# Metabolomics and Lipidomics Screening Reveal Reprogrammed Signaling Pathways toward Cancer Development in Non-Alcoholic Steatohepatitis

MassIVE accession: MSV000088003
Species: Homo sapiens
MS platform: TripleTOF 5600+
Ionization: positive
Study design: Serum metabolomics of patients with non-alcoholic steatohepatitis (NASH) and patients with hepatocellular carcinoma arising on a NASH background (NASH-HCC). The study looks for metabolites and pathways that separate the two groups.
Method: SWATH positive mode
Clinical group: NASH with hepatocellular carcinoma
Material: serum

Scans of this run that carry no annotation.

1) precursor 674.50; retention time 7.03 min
peak	Peak m/z	Intensity
1	341.019	6
2	429.089	12
3	569.275	4
4	598.362	6
5	616.371	19
6	617.384	6
7	638.352	6
8	639.357	10
9	654.334	100
10	655.339	49
11	656.363	98
12	657.368	44
13	658.349	21
14	659.323	6
15	662.370	10
16	667.389	15
17	668.375	7
18	669.328	7
19	670.355	35
20	671.252	6
21	671.373	13
22	672.341	79

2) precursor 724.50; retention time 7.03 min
peak	Peak m/z	Intensity
1	206.989	34
2	250.922	28
3	683.428	29
4	695.420	67
5	701.286	45
6	701.413	41
7	707.358	50
8	709.423	45
9	710.285	55
10	710.394	45
11	710.457	32
12	711.382	36
13	712.379	100
14	713.296	55
15	714.358	30
16	715.390	62
17	717.270	41
18	717.418	50
19	718.337	34
20	719.299	32
21	721.660	44
22	722.356	62

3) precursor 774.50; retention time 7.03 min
peak	Peak m/z	Intensity
1	250.919	18
2	727.439	37
3	743.427	25
4	751.418	28
5	753.424	22
6	753.467	15
7	754.405	25
8	755.389	22
9	758.219	23
10	758.416	49
11	759.225	23
12	759.452	15
13	760.254	19
14	761.237	14
15	763.288	23
16	764.435	33
17	765.412	91
18	766.419	60
19	767.427	100
20	768.422	68
21	769.409	28
22	769.457	24

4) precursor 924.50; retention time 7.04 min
peak	Peak m/z	Intensity
1	904.605	4
2	904.684	5
3	905.482	100
4	906.490	51
5	907.494	16
6	908.511	8
7	909.281	3
8	914.239	3
9	915.486	4
10	916.535	4
11	919.431	3
12	922.018	4

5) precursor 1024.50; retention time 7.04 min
peak	Peak m/z	Intensity
1	988.409	48
2	1001.926	29
3	1002.337	41
4	1003.379	29
5	1003.527	70
6	1005.128	46
7	1005.458	71
8	1005.550	44
9	1005.732	43
10	1005.789	39
11	1006.771	37
12	1008.362	48
13	1008.826	39
14	1010.321	29
15	1014.801	63
16	1015.354	68
17	1017.483	34
18	1017.782	100
19	1018.430	53
20	1018.525	24
21	1018.777	37
22	1020.487	29

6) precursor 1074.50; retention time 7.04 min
peak	Peak m/z	Intensity
1	112.896	24
2	250.920	47
3	284.076	29
4	714.429	24
5	890.430	27
6	905.486	100
7	906.515	27
8	952.294	28
9	995.499	29
10	1058.496	29
11	1059.386	59
12	1059.456	45
13	1060.455	22
14	1060.540	30
15	1060.687	37
16	1062.187	52
17	1062.357	22
18	1063.264	30
19	1063.448	52
20	1064.392	22
21	1065.170	22
22	1072.499	59

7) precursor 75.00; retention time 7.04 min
peak	Peak m/z	Intensity
1	53.001	12
2	55.053	4
3	56.052	6
4	58.874	8
5	59.050	100
6	60.051	5
7	60.085	7
8	61.029	9
9	63.013	3
10	63.994	5
11	65.034	3
12	69.045	18
13	72.043	4

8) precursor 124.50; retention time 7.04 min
peak	Peak m/z	Intensity
1	55.053	9
2	57.069	5
3	58.064	74
4	59.048	36
5	59.069	22
6	65.038	18
7	67.050	9
8	70.062	9
9	73.063	20
10	77.037	10
11	81.067	9
12	85.050	6
13	91.053	12
14	92.047	8
15	114.088	19
16	115.059	9
17	117.070	5
18	118.084	100
19	119.089	14
20	121.027	12
21	121.086	6
22	122.097	9

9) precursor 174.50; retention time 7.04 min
peak	Peak m/z	Intensity
1	73.063	24
2	84.959	18
3	91.052	30
4	93.066	18
5	105.067	17
6	115.055	40
7	117.068	33
8	118.066	65
9	119.067	20
10	133.067	29
11	135.045	36
12	135.100	25
13	141.957	19
14	143.075	25
15	146.061	48
16	149.023	100
17	158.094	37
18	162.113	69
19	163.039	23
20	163.118	18
21	170.097	20
22	172.106	20

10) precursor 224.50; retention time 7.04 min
peak	Peak m/z	Intensity
1	59.061	7
2	60.081	10
3	93.070	3
4	115.053	9
5	117.064	9
6	118.065	32
7	119.067	5
8	130.066	11
9	142.065	9
10	143.072	11
11	144.080	21
12	145.085	5
13	146.060	60
14	147.063	15
15	149.024	9
16	159.092	7
17	170.061	22
18	171.062	4
19	188.071	100
20	189.074	18
21	205.160	10
22	220.183	3

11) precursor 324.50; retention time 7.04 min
peak	Peak m/z	Intensity
1	59.059	3
2	89.059	63
3	133.085	100
4	134.088	10
5	146.059	5
6	177.111	43
7	178.115	4
8	188.070	12
9	195.121	4
10	199.172	3
11	221.140	13
12	239.151	8
13	246.122	7
14	247.144	13
15	283.178	18
16	305.157	4
17	309.192	6
18	317.118	4
19	321.133	8

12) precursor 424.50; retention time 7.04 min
peak	Peak m/z	Intensity
1	87.043	15
2	89.059	18
3	133.086	18
4	175.095	16
5	207.031	19
6	221.084	15
7	250.918	16
8	295.100	25
9	351.200	19
10	391.197	15
11	401.236	41
12	404.220	51
13	405.152	63
14	406.159	17
15	407.168	21
16	410.187	15
17	411.219	100
18	412.225	23
19	413.254	15
20	418.251	15
21	420.189	33
22	421.163	23

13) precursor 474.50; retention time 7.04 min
peak	Peak m/z	Intensity
1	120.081	57
2	221.085	30
3	233.167	78
4	261.162	36
5	295.102	25
6	341.021	96
7	342.020	32
8	429.087	70
9	430.090	34
10	431.086	23
11	445.124	85
12	445.257	82
13	446.122	32
14	447.121	26
15	453.179	25
16	453.248	100
17	453.748	51
18	462.250	25
19	463.293	87
20	464.241	44
21	464.297	23
22	469.198	34

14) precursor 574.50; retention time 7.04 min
peak	Peak m/z	Intensity
1	222.080	11
2	250.919	15
3	505.303	19
4	553.243	24
5	554.319	11
6	555.243	100
7	556.242	17
8	557.265	45
9	558.287	21
10	559.261	36
11	559.319	11
12	560.246	14
13	560.295	11
14	561.264	41
15	562.265	17
16	567.219	15
17	568.334	14
18	569.218	52
19	570.223	19
20	571.205	21
21	571.244	16
22	572.339	29

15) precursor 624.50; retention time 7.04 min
peak	Peak m/z	Intensity
1	221.085	10
2	281.052	4
3	287.137	5
4	355.070	22
5	356.075	6
6	357.073	7
7	531.319	10
8	572.347	5
9	598.367	9
10	601.384	4
11	610.187	45
12	610.315	10
13	611.182	22
14	611.295	7
15	612.186	13
16	612.339	11
17	613.182	10
18	613.237	5
19	614.351	13
20	616.374	100
21	617.377	43
22	618.380	17

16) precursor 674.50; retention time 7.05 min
peak	Peak m/z	Intensity
1	341.019	6
2	355.074	6
3	429.088	8
4	430.095	5
5	616.367	24
6	617.366	11
7	652.350	10
8	653.353	5
9	654.332	74
10	655.336	32
11	656.358	100
12	657.360	48
13	658.354	27
14	659.261	7
15	659.336	5
16	660.286	6
17	662.366	5
18	665.217	6
19	668.341	8
20	670.345	36
21	671.329	16
22	672.337	92

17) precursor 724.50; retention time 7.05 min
peak	Peak m/z	Intensity
1	250.920	64
2	633.354	39
3	638.353	39
4	639.360	49
5	643.356	62
6	700.386	41
7	703.304	46
8	707.416	49
9	708.413	47
10	709.420	89
11	710.411	47
12	712.586	67
13	715.365	81
14	716.458	57
15	717.267	89
16	717.403	60
17	718.410	42
18	719.362	86
19	721.397	94
20	721.907	47
21	722.135	39
22	722.360	100

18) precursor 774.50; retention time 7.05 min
peak	Peak m/z	Intensity
1	281.051	17
2	725.427	17
3	727.445	19
4	751.392	27
5	753.408	34
6	755.402	33
7	756.369	17
8	756.422	13
9	757.407	14
10	758.215	26
11	758.423	29
12	759.225	37
13	759.413	26
14	760.230	24
15	761.236	17
16	764.433	35
17	765.419	86
18	766.419	53
19	767.428	100
20	768.433	28
21	769.440	53
22	772.357	14

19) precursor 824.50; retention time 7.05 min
peak	Peak m/z	Intensity
1	250.917	48
2	800.732	39
3	801.380	31
4	801.428	31
5	802.364	42
6	802.528	31
7	803.364	34
8	805.467	88
9	808.469	31
10	808.762	36
11	808.895	45
12	809.471	100
13	810.494	47
14	811.412	31
15	812.381	52
16	813.357	32
17	813.428	42
18	817.494	48
19	819.406	74
20	820.822	40
21	821.546	32
22	824.491	79

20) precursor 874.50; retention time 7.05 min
peak	Peak m/z	Intensity
1	250.917	50
2	760.381	44
3	838.492	39
4	851.712	73
5	852.041	52
6	852.383	68
7	852.456	76
8	853.411	71
9	858.165	42
10	858.464	42
11	859.379	47
12	861.540	79
13	862.538	42
14	864.382	100
15	864.485	55
16	865.386	74
17	865.718	92
18	866.048	55
19	866.372	63
20	866.451	66
21	867.551	48
22	872.711	42

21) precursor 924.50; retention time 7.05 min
peak	Peak m/z	Intensity
1	250.921	5
2	901.818	4
3	903.519	5
4	905.223	9
5	905.496	100
6	906.496	44
7	907.287	6
8	907.494	23
9	908.297	7
10	908.467	5
11	908.516	4
12	909.441	7
13	909.962	5
14	910.463	7
15	911.405	5
16	911.739	5
17	912.599	7
18	913.288	5
19	918.622	5
20	920.511	7
21	921.540	4
22	922.033	7

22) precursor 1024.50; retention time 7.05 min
peak	Peak m/z	Intensity
1	284.073	34
2	1001.516	42
3	1001.693	91
4	1001.920	54
5	1002.123	30
6	1003.670	36
7	1004.092	100
8	1005.118	97
9	1005.458	94
10	1006.124	70
11	1006.454	54
12	1007.077	36
13	1010.150	30
14	1010.518	54
15	1011.568	42
16	1013.546	55
17	1013.713	58
18	1014.126	48
19	1014.310	46
20	1014.528	49
21	1016.470	55
22	1017.722	30

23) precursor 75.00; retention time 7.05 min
peak	Peak m/z	Intensity
1	55.053	4
2	56.050	4
3	58.064	6
4	59.050	100
5	60.046	6
6	60.080	11
7	61.038	21
8	68.050	3
9	69.045	25
10	70.065	3
11	72.047	3
12	72.081	7

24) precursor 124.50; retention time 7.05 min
peak	Peak m/z	Intensity
1	55.054	7
2	58.065	61
3	59.049	10
4	59.071	23
5	61.029	8
6	65.038	18
7	70.064	7
8	72.080	8
9	73.064	8
10	77.038	7
11	91.053	9
12	107.070	7
13	108.078	7
14	109.012	6
15	109.070	9
16	114.065	8
17	114.090	13
18	115.061	6
19	118.086	100
20	119.085	11
21	121.029	11
22	122.096	13

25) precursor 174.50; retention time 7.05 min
peak	Peak m/z	Intensity
1	59.052	24
2	69.068	29
3	70.063	26
4	84.959	31
5	91.055	31
6	115.055	30
7	117.065	28
8	118.064	59
9	120.079	26
10	124.110	24
11	128.055	38
12	133.065	23
13	135.045	53
14	143.075	34
15	146.062	44
16	147.082	27
17	149.022	100
18	157.085	30
19	158.096	39
20	162.115	97
21	163.043	49
22	163.118	23

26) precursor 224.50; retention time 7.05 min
peak	Peak m/z	Intensity
1	59.061	7
2	60.081	9
3	91.055	3
4	115.053	8
5	117.065	11
6	118.065	42
7	119.067	11
8	130.065	12
9	132.080	4
10	142.066	10
11	143.073	12
12	144.081	24
13	145.092	6
14	146.060	75
15	147.062	13
16	149.024	8
17	159.092	5
18	170.060	20
19	188.071	100
20	189.075	19
21	205.158	11
22	220.185	4

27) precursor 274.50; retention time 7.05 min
peak	Peak m/z	Intensity
1	121.027	5
2	149.021	100
3	150.024	12
4	152.106	4
5	205.087	6
6	226.024	4
7	255.171	4
8	269.128	4

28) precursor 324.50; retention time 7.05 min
peak	Peak m/z	Intensity
1	87.042	5
2	89.058	52
3	90.062	6
4	131.070	5
5	133.084	100
6	134.089	11
7	146.060	9
8	175.089	4
9	177.111	48
10	188.070	20
11	189.072	4
12	221.140	16
13	222.142	4
14	239.149	11
15	246.128	5
16	247.141	15
17	283.173	16
18	297.148	6
19	308.197	4
20	309.191	6
21	316.187	5
22	321.131	6

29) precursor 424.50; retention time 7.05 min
peak	Peak m/z	Intensity
1	133.086	16
2	149.024	13
3	173.080	13
4	175.096	11
5	207.032	14
6	217.108	12
7	221.086	15
8	295.098	13
9	305.158	11
10	351.202	26
11	391.186	12
12	401.236	24
13	404.226	55
14	405.155	51
15	406.165	21
16	407.161	21
17	409.146	12
18	409.207	15
19	411.222	100
20	412.231	29
21	415.214	12
22	420.189	18

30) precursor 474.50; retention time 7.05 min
peak	Peak m/z	Intensity
1	120.081	23
2	233.167	40
3	261.161	28
4	341.022	30
5	369.123	15
6	429.091	43
7	430.093	13
8	445.120	63
9	445.260	39
10	446.124	35
11	447.119	30
12	451.183	14
13	453.248	76
14	453.749	48
15	454.250	17
16	461.264	17
17	462.153	15
18	463.155	18
19	463.293	100
20	464.291	48
21	469.204	15
22	472.227	13

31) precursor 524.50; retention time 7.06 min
peak	Peak m/z	Intensity
1	147.064	18
2	281.050	100
3	282.050	30
4	415.036	26
5	463.282	18
6	475.282	15
7	501.250	94
8	502.258	26
9	503.109	31
10	503.273	17
11	504.106	15
12	505.302	70
13	506.298	19
14	509.212	27
15	511.216	28
16	515.282	75
17	516.292	26
18	517.282	74
19	518.291	25
20	519.140	34
21	519.319	22
22	521.308	36

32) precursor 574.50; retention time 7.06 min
peak	Peak m/z	Intensity
1	487.278	21
2	505.299	16
3	553.242	37
4	554.336	16
5	555.236	100
6	556.243	25
7	557.222	19
8	557.280	51
9	558.276	29
10	559.296	57
11	560.320	19
12	561.273	76
13	562.266	26
14	563.285	31
15	564.336	18
16	566.236	18
17	567.239	18
18	569.212	32
19	570.328	21
20	571.178	30
21	571.255	20
22	572.341	84

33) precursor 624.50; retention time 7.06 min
peak	Peak m/z	Intensity
1	221.081	9
2	281.053	7
3	355.072	27
4	356.073	16
5	357.076	7
6	446.266	9
7	531.316	15
8	572.338	9
9	594.331	9
10	598.369	15
11	599.361	8
12	610.179	26
13	610.312	10
14	611.188	14
15	612.187	14
16	612.342	11
17	613.354	7
18	614.347	11
19	615.358	8
20	616.375	100
21	617.373	42
22	618.375	16

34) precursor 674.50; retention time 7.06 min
peak	Peak m/z	Intensity
1	250.919	7
2	430.090	7
3	431.086	9
4	616.364	21
5	638.352	14
6	639.379	7
7	652.336	8
8	653.283	7
9	654.334	100
10	655.331	51
11	656.360	97
12	657.367	44
13	658.371	16
14	659.287	8
15	663.380	6
16	665.235	6
17	667.381	14
18	669.342	7
19	670.327	36
20	670.381	19
21	671.315	16
22	672.342	93

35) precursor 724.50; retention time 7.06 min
peak	Peak m/z	Intensity
1	250.916	52
2	638.358	89
3	639.364	64
4	683.404	59
5	701.301	74
6	702.350	89
7	703.313	62
8	706.301	72
9	706.395	65
10	709.378	53
11	709.420	60
12	710.251	63
13	710.404	58
14	710.871	51
15	712.340	51
16	715.426	63
17	717.410	83
18	717.856	53
19	720.365	85
20	721.382	100
21	721.636	56
22	722.378	71

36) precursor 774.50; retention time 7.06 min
peak	Peak m/z	Intensity
1	250.920	12
2	727.438	24
3	737.452	15
4	751.238	13
5	751.410	21
6	753.409	19
7	755.393	44
8	756.362	16
9	756.473	14
10	758.221	44
11	758.419	33
12	759.222	22
13	759.424	18
14	760.254	22
15	761.425	17
16	764.397	21
17	765.406	78
18	766.378	11
19	766.430	20
20	767.426	100
21	768.424	31
22	769.450	13

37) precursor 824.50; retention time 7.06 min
peak	Peak m/z	Intensity
1	250.920	34
2	355.069	30
3	552.518	42
4	749.406	61
5	800.860	43
6	801.416	40
7	802.836	28
8	803.449	28
9	805.279	40
10	806.457	43
11	807.362	100
12	808.397	51
13	809.388	43
14	809.449	75
15	811.387	100
16	812.798	40
17	813.346	52
18	814.413	63
19	819.631	46
20	820.470	46
21	822.479	37
22	822.716	52

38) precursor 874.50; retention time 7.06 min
peak	Peak m/z	Intensity
1	250.919	39
2	577.527	60
3	578.533	41
4	838.369	42
5	851.769	43
6	852.037	69
7	852.403	80
8	852.730	48
9	859.030	55
10	859.409	50
11	859.714	55
12	861.500	71
13	863.435	48
14	864.718	57
15	865.390	100
16	865.738	98
17	866.053	50
18	866.409	67
19	868.448	57
20	871.453	57
21	871.763	38
22	874.511	52

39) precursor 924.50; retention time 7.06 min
peak	Peak m/z	Intensity
1	250.914	5
2	876.256	5
3	901.347	5
4	902.811	6
5	903.515	8
6	903.595	5
7	904.538	5
8	905.486	100
9	906.255	8
10	906.426	9
11	906.500	64
12	907.261	4
13	907.490	23
14	908.452	11
15	909.464	4
16	910.494	6
17	916.492	4
18	919.401	4
19	920.455	6
20	920.562	4
21	922.006	8
22	922.466	7

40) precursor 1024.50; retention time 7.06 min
peak	Peak m/z	Intensity
1	112.894	27
2	250.919	42
3	1000.706	30
4	1001.516	48
5	1001.724	69
6	1002.084	26
7	1002.141	33
8	1005.125	87
9	1005.438	100
10	1005.817	36
11	1006.134	46
12	1006.295	56
13	1009.279	25
14	1009.418	31
15	1009.726	46
16	1010.109	36
17	1013.487	46
18	1013.613	31
19	1014.323	61
20	1014.526	26
21	1016.407	36
22	1018.106	31

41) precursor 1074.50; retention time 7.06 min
peak	Peak m/z	Intensity
1	250.921	98
2	905.470	100
3	978.365	41
4	1014.811	42
5	1018.452	42
6	1053.469	43
7	1053.615	43
8	1055.308	86
9	1057.424	54
10	1057.650	49
11	1058.696	70
12	1058.804	86
13	1060.303	97
14	1063.823	43
15	1064.488	65
16	1064.849	54
17	1065.835	43
18	1066.185	43
19	1067.016	43
20	1072.451	49
21	1072.695	76
22	1074.487	65

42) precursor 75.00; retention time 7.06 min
peak	Peak m/z	Intensity
1	51.025	4
2	53.002	10
3	53.039	6
4	57.062	5
5	58.030	3
6	59.049	100
7	60.047	14
8	60.082	8
9	61.033	20
10	65.040	4
11	69.044	20
12	70.067	5
13	72.080	6
14	73.068	6

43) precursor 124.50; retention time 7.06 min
peak	Peak m/z	Intensity
1	55.054	7
2	58.065	55
3	59.050	19
4	59.071	21
5	61.035	7
6	65.038	16
7	70.064	6
8	72.081	12
9	73.064	16
10	77.039	6
11	79.053	6
12	84.080	6
13	91.054	9
14	100.076	7
15	109.012	6
16	109.065	7
17	114.066	6
18	114.090	13
19	118.086	100
20	119.086	14
21	121.032	10
22	121.097	9

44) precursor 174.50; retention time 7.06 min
peak	Peak m/z	Intensity
1	91.055	27
2	115.055	27
3	117.063	29
4	118.065	61
5	119.075	22
6	120.082	21
7	128.053	24
8	133.065	25
9	135.046	55
10	138.065	44
11	142.067	27
12	143.075	34
13	144.081	45
14	146.061	68
15	149.025	68
16	157.089	40
17	158.097	25
18	160.098	23
19	162.115	100
20	163.040	48
21	163.124	24
22	170.101	23

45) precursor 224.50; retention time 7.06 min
peak	Peak m/z	Intensity
1	59.060	10
2	60.080	8
3	91.053	7
4	115.052	16
5	117.063	14
6	118.064	59
7	119.067	9
8	129.068	5
9	130.064	17
10	131.072	7
11	132.080	5
12	142.064	11
13	143.071	21
14	144.080	32
15	146.059	93
16	147.063	14
17	149.020	13
18	159.087	6
19	170.059	25
20	188.070	100
21	189.073	16
22	205.157	10

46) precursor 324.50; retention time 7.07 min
peak	Peak m/z	Intensity
1	86.058	4
2	87.041	5
3	89.058	64
4	90.062	5
5	111.115	5
6	112.894	7
7	133.085	100
8	134.086	7
9	146.060	8
10	177.112	43
11	188.069	14
12	197.928	5
13	221.139	15
14	239.147	10
15	243.075	4
16	247.145	10
17	265.166	5
18	283.174	15
19	284.179	5
20	297.151	8
21	301.138	5
22	321.127	6

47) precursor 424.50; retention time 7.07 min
peak	Peak m/z	Intensity
1	89.060	14
2	133.086	15
3	173.082	12
4	207.032	12
5	217.106	12
6	221.083	11
7	279.149	10
8	295.101	10
9	341.022	11
10	351.202	17
11	401.240	12
12	404.215	15
13	404.257	14
14	405.153	42
15	406.156	9
16	407.174	12
17	409.195	12
18	411.223	100
19	412.223	17
20	414.223	11
21	415.219	11
22	420.186	13

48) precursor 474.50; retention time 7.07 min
peak	Peak m/z	Intensity
1	120.082	17
2	147.066	9
3	233.165	25
4	261.160	13
5	341.019	30
6	342.021	11
7	343.022	11
8	429.090	25
9	430.089	12
10	445.122	28
11	445.268	35
12	446.120	15
13	447.115	11
14	451.191	12
15	453.244	44
16	453.748	19
17	454.260	9
18	457.275	9
19	463.293	100
20	464.239	10
21	464.295	27
22	469.209	12

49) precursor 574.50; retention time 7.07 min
peak	Peak m/z	Intensity
1	221.085	15
2	250.923	22
3	473.271	19
4	505.308	16
5	553.243	39
6	555.242	100
7	555.306	19
8	556.249	30
9	557.236	35
10	557.299	28
11	558.293	15
12	559.261	16
13	559.304	28
14	560.275	25
15	560.306	18
16	561.283	49
17	562.273	24
18	569.225	54
19	570.235	25
20	571.278	19
21	572.244	16
22	572.348	57

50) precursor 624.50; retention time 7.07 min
peak	Peak m/z	Intensity
1	221.086	5
2	355.070	20
3	356.069	7
4	531.317	15
5	553.303	5
6	598.355	10
7	599.363	6
8	610.179	39
9	610.307	10
10	611.184	26
11	612.183	21
12	612.330	6
13	613.181	9
14	613.312	7
15	614.176	5
16	614.361	11
17	615.174	5
18	615.287	12
19	616.258	5
20	616.371	100
21	617.372	52
22	618.372	9

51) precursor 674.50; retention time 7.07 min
peak	Peak m/z	Intensity
1	341.009	6
2	355.069	8
3	429.091	12
4	616.377	12
5	617.374	6
6	638.361	5
7	639.368	6
8	654.334	100
9	655.235	6
10	655.331	39
11	656.363	81
12	657.367	33
13	658.326	8
14	658.381	9
15	659.295	6
16	660.350	8
17	661.316	6
18	667.369	11
19	669.357	6
20	670.321	46
21	671.331	26
22	672.340	59

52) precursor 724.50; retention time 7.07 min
peak	Peak m/z	Intensity
1	250.918	73
2	624.375	54
3	638.349	82
4	641.329	55
5	656.349	43
6	683.407	56
7	702.256	73
8	703.335	45
9	704.335	71
10	705.376	83
11	708.342	45
12	710.246	45
13	710.385	80
14	710.897	58
15	712.401	77
16	714.341	42
17	715.304	45
18	715.427	100
19	716.445	49
20	717.369	77
21	717.419	81
22	721.125	49

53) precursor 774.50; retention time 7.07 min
peak	Peak m/z	Intensity
1	727.416	14
2	750.431	24
3	751.405	27
4	752.374	11
5	753.421	23
6	754.405	14
7	755.402	15
8	756.399	53
9	757.383	20
10	758.235	30
11	758.407	29
12	759.213	22
13	760.224	22
14	761.234	12
15	764.429	32
16	765.273	14
17	765.404	88
18	765.465	17
19	766.409	60
20	767.421	100
21	768.431	51
22	769.441	19

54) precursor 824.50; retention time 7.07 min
peak	Peak m/z	Intensity
1	250.919	100
2	749.426	56
3	800.877	47
4	802.367	51
5	804.608	44
6	805.466	44
7	806.348	44
8	808.396	80
9	809.108	33
10	809.413	73
11	810.385	66
12	810.749	58
13	811.898	33
14	813.472	29
15	814.473	73
16	815.400	37
17	817.498	44
18	820.373	81
19	820.470	44
20	821.349	29
21	822.885	29

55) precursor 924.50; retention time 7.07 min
peak	Peak m/z	Intensity
1	250.917	6
2	902.021	4
3	902.336	4
4	903.917	3
5	905.485	100
6	906.248	6
7	906.486	61
8	907.438	3
9	907.498	16
10	908.130	4
11	908.448	8
12	908.520	3
13	909.498	7
14	910.430	3
15	910.472	6
16	914.457	6
17	914.558	4
18	918.561	5
19	920.447	4
20	920.508	4
21	922.021	6
22	922.472	9

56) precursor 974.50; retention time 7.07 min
peak	Peak m/z	Intensity
1	250.911	41
2	852.303	23
3	915.730	24
4	938.502	24
5	958.430	46
6	961.536	100
7	961.837	40
8	964.569	24
9	966.531	36
10	967.440	30
11	968.430	24
12	968.846	30
13	969.482	28
14	969.853	37
15	972.579	98
16	972.797	24

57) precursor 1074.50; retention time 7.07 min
peak	Peak m/z	Intensity
1	848.342	36
2	906.535	74
3	970.403	38
4	1013.252	29
5	1023.952	29
6	1051.390	40
7	1052.175	40
8	1052.977	30
9	1056.279	50
10	1057.456	60
11	1057.611	30
12	1058.518	30
13	1060.161	40
14	1061.334	30
15	1061.592	30
16	1062.102	40
17	1063.431	40
18	1064.506	100
19	1064.810	70
20	1065.151	40
21	1068.412	30
22	1071.609	30

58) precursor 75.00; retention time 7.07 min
peak	Peak m/z	Intensity
1	53.003	7
2	56.049	5
3	57.064	10
4	59.051	100
5	60.048	11
6	60.081	3
7	61.034	19
8	64.002	4
9	65.036	4
10	69.045	16
11	71.046	4
12	72.049	5
13	72.080	7

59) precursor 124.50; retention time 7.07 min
peak	Peak m/z	Intensity
1	55.056	9
2	58.066	63
3	59.050	26
4	59.073	16
5	65.039	16
6	70.066	11
7	72.081	12
8	73.065	17
9	77.039	7
10	84.960	8
11	91.054	9
12	93.063	5
13	100.073	11
14	103.053	7
15	107.078	6
16	109.011	7
17	114.092	8
18	117.065	7
19	118.088	100
20	119.090	9
21	120.065	7
22	121.031	17

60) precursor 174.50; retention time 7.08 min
peak	Peak m/z	Intensity
1	73.062	15
2	84.080	16
3	84.959	14
4	115.052	28
5	117.062	24
6	118.065	36
7	120.080	15
8	128.055	15
9	133.064	14
10	135.042	46
11	137.053	14
12	138.065	100
13	139.068	18
14	143.070	21
15	146.060	26
16	149.021	55
17	153.064	18
18	157.087	15
19	162.111	71
20	163.034	15
21	170.098	16
22	171.148	18

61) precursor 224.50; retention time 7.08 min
peak	Peak m/z	Intensity
1	59.060	7
2	60.080	7
3	91.054	4
4	115.054	10
5	117.063	12
6	118.065	41
7	119.070	7
8	129.073	4
9	130.065	16
10	142.064	8
11	143.071	11
12	144.080	26
13	145.095	6
14	146.059	77
15	147.064	8
16	149.023	9
17	159.088	6
18	170.059	24
19	188.069	100
20	189.072	20
21	205.158	12
22	220.182	4

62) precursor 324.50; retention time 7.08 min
peak	Peak m/z	Intensity
1	87.047	4
2	89.060	84
3	131.074	4
4	133.087	100
5	134.089	8
6	135.093	4
7	146.062	5
8	177.113	42
9	188.073	15
10	197.928	4
11	199.171	5
12	221.139	10
13	239.150	10
14	246.127	5
15	247.146	10
16	265.170	4
17	283.178	17
18	301.137	8
19	305.156	6
20	309.198	7
21	319.102	4
22	321.133	9

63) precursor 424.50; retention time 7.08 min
peak	Peak m/z	Intensity
1	87.042	12
2	89.057	17
3	133.085	20
4	177.108	11
5	217.107	12
6	221.081	11
7	250.915	12
8	295.102	14
9	351.203	13
10	401.237	14
11	402.211	12
12	404.214	24
13	404.251	12
14	405.150	50
15	407.158	22
16	409.199	20
17	411.224	100
18	412.225	18
19	413.230	12
20	415.102	13
21	420.191	16
22	421.194	11
